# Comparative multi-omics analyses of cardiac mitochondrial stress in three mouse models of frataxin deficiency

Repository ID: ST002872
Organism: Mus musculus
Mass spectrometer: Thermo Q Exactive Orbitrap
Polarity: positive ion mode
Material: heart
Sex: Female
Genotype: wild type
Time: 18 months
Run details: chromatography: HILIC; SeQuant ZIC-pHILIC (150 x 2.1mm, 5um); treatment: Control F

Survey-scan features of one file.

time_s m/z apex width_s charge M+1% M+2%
461 222.066 3.1e4 41 - - -
461 193.002 3.1e4 18 - - -
463 176.092 4.0e5 15 - - -
463 303.065 1.4e5 19 - - -
463 227.139 6.8e4 43 - - -
463 165.114 6.1e4 70 - - -
463 424.064 4.4e4 16 - - -
463 344.092 3.9e4 15 - - -
463 326.040 3.6e4 9 - - -
463 160.076 3.4e4 18 - - -
463 205.087 3.4e4 13 - - -
464 158.081 1.6e5 20 - - -
464 101.071 1.0e5 99 - - -
464 170.060 6.7e4 15 - - -
464 234.097 6.4e4 18 - - -
464 326.083 6.1e4 16 - - -
464 325.047 4.8e4 16 - - -
464 200.997 4.3e4 30 - - -
464 151.056 4.0e4 14 - - -
464 153.077 3.1e4 28 - - -
465 383.087 8.6e4 16 - - -
465 127.050 8.2e4 27 - - -
465 365.128 5.7e4 13 - - -
465 132.081 4.9e4 15 - - -
466 487.178 4.3e5 9 1 19 10
466 146.060 2.9e5 15 - - -
466 224.113 2.6e5 18 - - -
466 282.049 2.3e5 11 - - -
466 509.161 1.8e5 9 - - -
466 144.081 1.7e5 15 - - -
466 118.065 1.2e5 18 - - -
466 248.027 9.1e4 14 - - -
466 198.209 6.7e4 11 - - -
466 223.996 6.3e4 16 - - -
466 414.077 5.7e4 10 - - -
466 148.133 4.5e4 21 - - -
466 279.159 4.4e4 83 - - -
466 186.149 4.2e4 50 - - -
466 328.114 3.7e4 11 - - -
466 140.070 3.7e4 32 - - -
